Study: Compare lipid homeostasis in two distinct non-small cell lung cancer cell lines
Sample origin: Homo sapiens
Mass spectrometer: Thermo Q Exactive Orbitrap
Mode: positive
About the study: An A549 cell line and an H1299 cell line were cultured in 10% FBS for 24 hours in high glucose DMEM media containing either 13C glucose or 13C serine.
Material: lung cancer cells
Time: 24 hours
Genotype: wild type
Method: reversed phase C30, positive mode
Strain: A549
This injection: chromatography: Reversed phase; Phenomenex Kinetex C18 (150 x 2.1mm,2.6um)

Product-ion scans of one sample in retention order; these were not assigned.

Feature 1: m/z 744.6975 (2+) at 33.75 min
667.605 5
663.584 3
647.920 2
417.343 4
403.367 26
401.353 37
400.360 4
399.337 4
386.341 100
384.325 75
382.309 6
367.299 3
355.298 8
217.532 2
199.364 2
187.147 2
182.990 2
181.169 2
155.086 2
153.813 2
145.101 5
143.085 3
131.085 11
122.096 10
120.081 2
117.070 9
109.101 3
106.187 2
105.214 2
105.070 44
95.086 2
88.688 2
70.499 2
60.081 13
60.056 8
59.060 9

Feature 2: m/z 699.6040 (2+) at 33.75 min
663.581 12
624.458 7
485.008 7
417.345 34
408.668 7
401.353 49
400.357 20
399.336 35
386.340 6
384.325 100
382.311 39
355.299 17
355.120 7
273.458 6
241.193 7
157.101 7
149.112 7
145.101 9
143.085 12
134.094 6
131.085 37
122.096 25
121.101 7
120.080 6
117.070 21
105.070 84
85.946 5
83.085 6
82.055 5
78.566 6
67.295 5
51.165 5

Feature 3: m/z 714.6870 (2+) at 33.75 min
566.145 2
521.930 2
450.222 2
431.397 3
415.377 20
414.373 13
413.359 3
403.369 13
402.354 3
401.351 2
387.342 4
386.341 100
385.329 8
384.328 13
358.311 3
356.305 2
355.301 2
336.487 2
329.543 2
294.281 2
229.592 2
145.683 2
145.101 3
144.030 2
131.085 4
122.096 5
117.070 3
109.101 2
106.073 3
105.070 50
97.101 2
83.266 2
76.504 2
74.228 2
74.096 3
58.065 3

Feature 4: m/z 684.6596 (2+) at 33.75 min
695.655 4
648.638 43
646.627 6
498.896 4
402.357 30
401.353 28
386.341 18
385.329 100
385.278 6
384.392 16
384.326 72
383.389 35
382.387 37
381.383 10
368.304 5
366.365 9
365.359 7
356.304 17
355.298 10
215.293 5
159.116 7
146.874 5
145.101 12
132.089 9
131.085 29
122.310 5
122.097 7
118.050 7
117.138 7
117.070 19
106.073 11
105.070 54
101.115 16
100.112 29
95.086 4
83.085 5

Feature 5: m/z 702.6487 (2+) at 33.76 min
666.600 13
402.355 41
401.352 31
386.342 2
385.329 100
384.325 80
375.336 3
368.305 5
367.298 4
358.310 16
356.303 12
355.298 12
337.289 2
201.164 3
195.117 2
187.148 4
173.133 4
171.116 2
159.116 2
157.101 3
155.086 2
146.104 2
145.101 9
143.085 4
132.089 5
131.085 26
122.096 6
120.081 3
118.073 4
117.070 18
109.101 2
106.073 6
105.070 34
95.086 4
91.991 3
81.070 2

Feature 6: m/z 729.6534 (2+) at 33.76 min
695.660 5
693.623 6
429.385 28
412.357 70
403.369 11
402.354 10
401.352 54
387.345 9
386.342 40
385.330 28
384.325 100
383.330 10
367.297 4
355.299 16
337.291 5
272.302 4
271.148 4
237.257 4
221.993 4
215.179 5
201.163 9
187.148 5
173.132 7
159.117 5
145.101 14
143.085 4
131.085 34
122.096 6
117.070 23
105.070 61
91.054 4
81.070 4
80.195 3
74.913 3
59.049 4
58.219 3

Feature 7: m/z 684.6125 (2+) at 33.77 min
659.157 6
648.637 53
528.082 6
402.357 23
401.352 23
386.340 10
385.329 100
384.393 19
384.325 78
383.389 42
382.387 37
381.383 13
366.363 8
365.358 11
364.358 5
356.301 15
355.300 13
336.009 5
331.942 5
316.786 5
309.875 5
239.322 5
237.721 5
145.101 9
132.089 8
131.086 33
125.096 5
123.118 6
117.138 7
117.070 23
106.073 11
105.070 48
101.115 12
100.112 37
95.086 6
87.567 5

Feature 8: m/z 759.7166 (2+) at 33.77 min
548.284 6
505.287 5
415.376 23
414.371 14
411.271 6
402.355 7
401.351 8
387.344 7
386.339 8
385.328 21
384.326 20
367.993 5
174.403 6
165.702 5
131.086 5
105.070 21
98.677 5
86.824 5
74.096 88
72.867 4
68.132 4
59.061 100
58.065 6

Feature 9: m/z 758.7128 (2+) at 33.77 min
483.375 3
431.399 11
414.373 42
401.354 19
386.341 12
384.326 43
367.297 4
355.298 7
354.687 3
214.668 3
195.161 3
180.213 2
176.365 3
173.908 3
166.516 2
160.521 2
145.101 4
135.931 2
131.086 7
122.096 4
120.394 3
118.162 2
117.070 6
110.266 2
105.070 24
74.096 100
63.278 2
58.066 6
57.697 2

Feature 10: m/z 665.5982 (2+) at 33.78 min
647.644 67
497.271 1
452.347 1
384.325 5
383.450 3
383.438 2
383.399 95
381.384 100
366.373 25
364.356 24
355.296 1
324.584 1
319.576 1
298.580 1
207.693 1
197.510 1
131.086 2
128.921 1
125.636 1
117.139 21
117.070 1
109.101 1
105.070 2
100.112 96
95.085 2
83.085 5
81.070 2
76.554 1
59.049 1
57.070 2
55.055 2

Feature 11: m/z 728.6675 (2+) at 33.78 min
685.183 4
665.599 6
518.209 4
493.736 4
401.352 48
386.341 29
384.325 100
382.385 5
367.298 4
355.298 12
215.180 5
181.702 4
174.562 4
144.290 3
144.278 4
131.086 12
128.522 3
124.348 4
122.096 5
117.070 13
105.070 33
89.611 3
83.327 3
57.995 3

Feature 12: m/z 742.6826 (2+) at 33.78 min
730.009 12
505.588 12
414.372 17
403.369 28
401.353 23
386.341 100
384.325 77
298.221 12
215.591 12
210.745 10
174.589 11
144.150 10
105.070 45
103.127 9
76.679 10
74.096 27
65.889 10
63.462 9
60.056 9
58.065 78
